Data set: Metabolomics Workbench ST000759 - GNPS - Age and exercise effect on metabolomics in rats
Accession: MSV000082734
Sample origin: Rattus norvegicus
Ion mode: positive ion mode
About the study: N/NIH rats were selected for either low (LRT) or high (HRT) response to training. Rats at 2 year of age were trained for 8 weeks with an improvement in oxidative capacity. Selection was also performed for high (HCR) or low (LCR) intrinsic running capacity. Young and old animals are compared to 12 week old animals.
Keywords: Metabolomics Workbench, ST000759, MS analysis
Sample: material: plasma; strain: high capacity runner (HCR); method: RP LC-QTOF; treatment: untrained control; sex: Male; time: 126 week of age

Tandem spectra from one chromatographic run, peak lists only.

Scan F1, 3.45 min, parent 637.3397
mz,intensity
57.077,1
59.060,2
165.029,5
165.095,2
197.080,1
297.129,2
337.020,3
353.181,8
353.198,24
393.090,4
413.266,3
525.191,3
525.227,3
531.201,2
577.223,4
581.225,5
581.254,19
581.285,6
620.321,1
628.952,1
637.342,100

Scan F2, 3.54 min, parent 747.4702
mz,intensity
89.062,3
133.083,6
163.110,3
177.088,7
184.075,4
276.097,6
294.105,3
307.272,5
309.282,14
356.346,13
357.209,8
357.348,12
391.289,5
400.151,4
413.262,34
414.267,12
438.186,6
506.193,79
562.229,8
562.252,38
562.282,13
614.163,7
618.311,100
674.375,67
687.415,32
687.500,9
730.324,10
730.414,7
730.442,25
730.489,12
740.865,7
747.462,53

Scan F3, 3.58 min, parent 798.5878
mz,intensity
149.023,20
167.033,6
261.147,3
279.159,8
391.284,100
408.310,3
798.583,20

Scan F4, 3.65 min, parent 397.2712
mz,intensity
100.114,35
155.028,16
173.044,18
173.101,4
285.171,32
323.222,4
323.233,27
337.035,8
337.240,100

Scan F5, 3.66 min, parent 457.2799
mz,intensity
88.111,6
155.031,3
173.040,10
285.168,16
323.225,83
336.952,3
337.243,35
345.159,5
397.263,20
397.291,69
401.223,13
415.284,3
457.283,100

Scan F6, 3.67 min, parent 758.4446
mz,intensity
88.112,7
89.062,1
184.073,28
221.079,3
399.294,2
400.011,3
503.112,3
696.238,1
698.234,2
723.538,3
741.451,2
758.446,100

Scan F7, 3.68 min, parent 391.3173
mz,intensity
71.088,4
149.023,100
167.034,15
279.159,8

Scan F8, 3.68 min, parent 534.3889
mz,intensity
88.113,34
143.117,3
143.156,1
144.114,4
147.013,2
149.024,1
306.028,2
307.031,2
362.089,2
369.020,1
392.294,2
397.043,3
397.060,2
417.150,2
418.159,6
419.163,12
419.192,2
427.080,1
427.099,1
429.353,1
439.126,6
447.382,2
447.393,1
474.171,2
474.266,4
499.205,2
534.389,100

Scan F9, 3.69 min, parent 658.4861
mz,intensity
133.065,2
177.090,26
459.257,4
658.485,100

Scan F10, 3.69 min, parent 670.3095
mz,intensity
541.157,10
597.215,24
653.279,100
653.357,3
670.308,24

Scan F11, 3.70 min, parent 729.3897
mz,intensity
59.063,3
129.057,1
133.078,1
287.139,2
301.145,1
309.270,8
309.289,2
310.283,4
413.260,1
413.270,6
525.284,2
549.149,2
609.174,3
616.176,8
623.167,3
625.326,1
667.147,2
667.201,2
669.107,3
669.262,4
685.269,1
711.471,2
723.468,3
726.308,12
726.452,3
726.627,1
726.798,3
727.131,2
729.389,100

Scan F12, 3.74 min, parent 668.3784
mz,intensity
353.190,6
595.296,12
651.357,100
668.385,22
